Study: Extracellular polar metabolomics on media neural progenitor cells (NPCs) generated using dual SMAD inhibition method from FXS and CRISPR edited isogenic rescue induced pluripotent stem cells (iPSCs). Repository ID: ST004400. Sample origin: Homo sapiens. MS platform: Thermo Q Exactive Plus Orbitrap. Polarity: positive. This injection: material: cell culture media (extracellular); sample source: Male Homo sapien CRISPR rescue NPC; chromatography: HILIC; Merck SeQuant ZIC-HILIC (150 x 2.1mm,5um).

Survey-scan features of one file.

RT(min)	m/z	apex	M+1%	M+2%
2.22	290.269	1.1e7	18	1
2.22	694.421	8.6e5	54	-
2.22	672.408	7.7e5	62	-
2.22	564.359	5.9e5	33	-
2.22	716.434	5.9e5	75	-
2.22	608.385	5.3e5	32	-
2.24	230.248	1.1e6	17	-
2.24	650.395	7.8e5	61	-
2.24	628.382	7.5e5	50	-
2.24	520.332	6.3e5	30	-
2.24	604.353	5.7e5	36	-
2.24	560.327	5.6e5	25	-
2.26	476.306	7.0e5	22	-
2.26	606.369	6.6e5	56	-
2.29	226.180	1.0e6	12	-
2.29	432.280	7.2e5	27	-
2.31	388.253	8.6e5	19	-
2.38	344.227	9.1e5	-	-
2.41	302.196	1.5e6	16	-
2.41	283.175	8.6e5	16	-
2.41	300.201	7.8e5	13	-
2.43	239.148	1.7e6	13	-
2.46	105.103	3.2e6	-	-
2.46	359.120	2.3e6	15	8
2.50	195.123	1.2e6	10	-
2.50	372.222	6.0e5	17	-
2.53	105.102	3.6e6	-	-
2.55	114.091	3.5e7	7	-
2.60	88.076	5.1e6	-	-
2.60	328.196	6.2e5	-	-
2.62	104.118	5.9e5	-	-
2.65	416.248	5.7e5	-	-
2.67	247.166	5.4e5	-	-
2.77	242.284	8.4e5	18	-
2.84	151.096	5.6e5	-	-
2.91	112.087	5.5e5	-	-
3.08	127.123	2.7e6	-	-
3.08	104.107	1.6e6	-	-
3.10	202.180	1.7e6	11	-
3.17	123.055	9.6e7	7	-
3.17	355.063	2.8e6	21	4
3.17	124.052	6.9e5	-	-
3.20	80.050	6.0e5	-	-
3.27	136.062	9.3e6	-	-
3.27	144.982	9.6e5	-	-
3.27	140.118	8.5e5	-	-
3.29	178.122	4.5e7	-	-
3.29	113.107	2.4e6	-	-
3.29	167.093	2.2e6	8	-
3.29	104.107	1.9e6	-	-
3.29	90.092	1.7e6	-	-
3.29	206.024	1.2e6	6	-
3.29	73.077	7.3e5	-	-
3.32	105.102	3.5e6	-	-
3.32	104.071	1.7e6	8	-
3.32	148.097	5.5e5	-	-
3.39	179.126	5.3e6	-	-
3.39	91.055	9.4e5	10	-
3.48	136.062	9.0e6	-	-
3.51	439.327	6.3e5	26	-
3.53	127.123	2.4e6	-	-
3.56	72.081	9.2e5	-	-
3.56	276.195	7.8e5	-	-
3.60	134.060	1.4e6	-	-
3.63	72.081	9.3e5	-	-
3.65	127.123	2.7e6	-	-
3.65	113.107	2.1e6	-	-
3.65	115.087	1.0e6	-	-
3.65	140.118	9.5e5	-	-
3.65	127.087	9.1e5	-	-
3.65	91.055	8.5e5	-	-
3.65	121.040	8.3e5	-	-
3.65	157.170	7.1e5	11	-
3.65	102.128	7.0e5	-	-
3.65	139.050	5.9e5	-	-
3.70	168.069	2.9e6	-	-
3.72	170.081	1.8e8	9	-
3.72	152.070	2.9e7	0	-
3.72	134.060	5.3e6	7	-
3.72	153.074	2.5e6	5	-
3.72	124.076	1.1e6	9	20
3.72	171.078	7.5e5	-	-
3.72	129.102	6.8e5	-	-
3.80	91.055	6.8e5	-	-
3.82	124.087	4.0e6	-	-
3.82	170.075	6.0e5	-	-
3.84	127.123	3.0e6	-	-
3.84	131.118	1.5e6	-	-
3.84	150.055	1.4e6	11	-
3.84	130.159	1.4e6	-	-
3.84	168.065	1.1e6	13	-
3.84	72.081	9.9e5	-	-
3.91	104.107	2.0e6	-	-
3.96	150.112	7.3e5	9	-
4.01	90.092	1.4e6	-	-
4.03	88.076	5.4e6	-	-
4.11	126.055	2.1e6	-	-
4.11	90.092	1.4e6	-	-
4.13	104.107	2.0e6	-	-
4.15	127.087	9.5e5	-	-
4.18	88.076	5.3e6	-	-
4.25	222.115	4.3e6	-	-
4.25	244.097	5.8e5	-	-
4.27	159.149	8.8e5	9	-
4.30	88.076	5.6e6	-	-
4.32	90.092	1.6e6	-	-
4.32	72.081	1.1e6	-	-
4.32	402.126	6.5e5	19	8
4.37	73.077	7.9e5	-	-
4.39	136.062	1.1e7	5	2
4.39	88.076	5.6e6	-	-
4.39	104.107	2.2e6	-	-
4.39	145.133	7.1e5	8	-
4.39	98.072	6.3e5	-	-
4.44	220.118	2.0e7	10	1
4.44	127.123	2.1e6	-	-
4.44	242.099	2.1e6	12	-
4.44	202.107	1.4e6	9	-
4.47	105.102	4.0e6	-	-
4.49	124.087	5.0e6	-	-
4.49	74.097	4.7e6	-	-
4.49	111.092	1.1e6	-	-
4.49	166.097	8.2e5	-	-
4.49	245.095	7.4e5	15	-
4.49	247.166	6.2e5	-	-
4.56	100.112	5.6e5	-	-
4.59	97.076	6.1e5	-	-
4.61	114.066	1.3e6	-	-
4.61	137.046	1.2e6	-	-
4.63	105.102	4.1e6	-	-
4.63	104.118	8.4e5	-	-
4.66	127.087	9.8e5	9	-
4.68	74.097	5.2e6	-	-
4.68	72.081	1.4e6	-	-
4.71	126.103	6.6e5	-	-
4.73	103.054	4.9e6	-	-
4.75	91.055	7.9e5	-	-
4.78	250.050	2.6e6	9	-
4.78	127.086	1.1e6	-	-
4.78	141.102	9.8e5	-	-
4.78	166.078	7.2e5	-	-
4.80	120.081	1.0e8	9	-
4.80	234.077	2.2e6	7	-
4.80	328.138	1.7e6	15	-
4.80	149.060	1.4e6	10	-
4.80	350.120	1.3e6	18	-
4.80	131.049	1.2e6	10	-
4.82	166.086	1.1e8	10	-
4.82	103.054	7.4e6	9	-
4.82	118.065	3.3e6	9	8
4.82	144.081	1.7e6	11	-
4.82	107.049	9.5e5	-	-
4.82	190.086	8.8e5	14	-
4.85	104.107	2.0e6	-	-
4.85	156.042	1.4e6	-	-
4.85	104.118	1.1e6	-	-
4.85	180.138	5.9e5	-	-
4.87	194.084	1.4e6	9	-
4.90	276.144	1.7e6	13	-
4.90	210.050	7.9e5	-	-
4.92	294.154	3.2e6	15	-
4.92	316.136	1.0e6	13	-
4.94	88.076	7.9e6	-	-
4.94	119.090	1.2e6	15	-
4.99	139.098	1.1e6	-	-
4.99	253.121	5.3e5	13	-
5.04	124.087	4.5e6	-	-
5.04	159.028	2.4e6	5	-
5.04	131.118	1.8e6	-	-
5.04	90.092	1.6e6	5	-
5.04	127.087	1.1e6	-	-
5.06	74.097	6.2e6	6	-
5.06	113.107	4.3e6	-	-
5.06	115.087	1.3e6	-	-
5.11	137.046	1.4e7	5	-
5.11	112.051	2.3e6	5	-
5.13	95.061	1.1e6	-	-
5.16	86.097	4.6e6	-	-
5.16	126.103	8.4e5	-	-
5.18	140.118	1.4e6	9	-
5.18	119.090	1.2e6	-	-
5.18	87.092	1.0e6	-	-
5.21	105.102	5.2e6	-	-
5.21	72.081	1.7e6	6	-
5.21	104.118	1.6e6	-	-
5.21	141.102	1.0e6	-	-
5.21	112.087	7.4e5	-	-
5.23	104.071	1.5e6	-	-
5.23	127.087	1.2e6	9	-
5.25	88.076	7.0e6	-	-
5.25	194.102	2.0e6	8	-
5.28	86.097	3.6e7	6	-
5.28	224.128	1.5e6	15	-
5.30	132.102	8.8e7	0	-
5.30	118.086	2.2e7	-	-
5.30	212.095	1.8e7	8	4
5.30	133.105	5.9e6	3	-
5.30	171.113	4.2e6	9	-
5.30	138.102	1.9e6	7	-
5.30	111.092	1.2e6	-	-
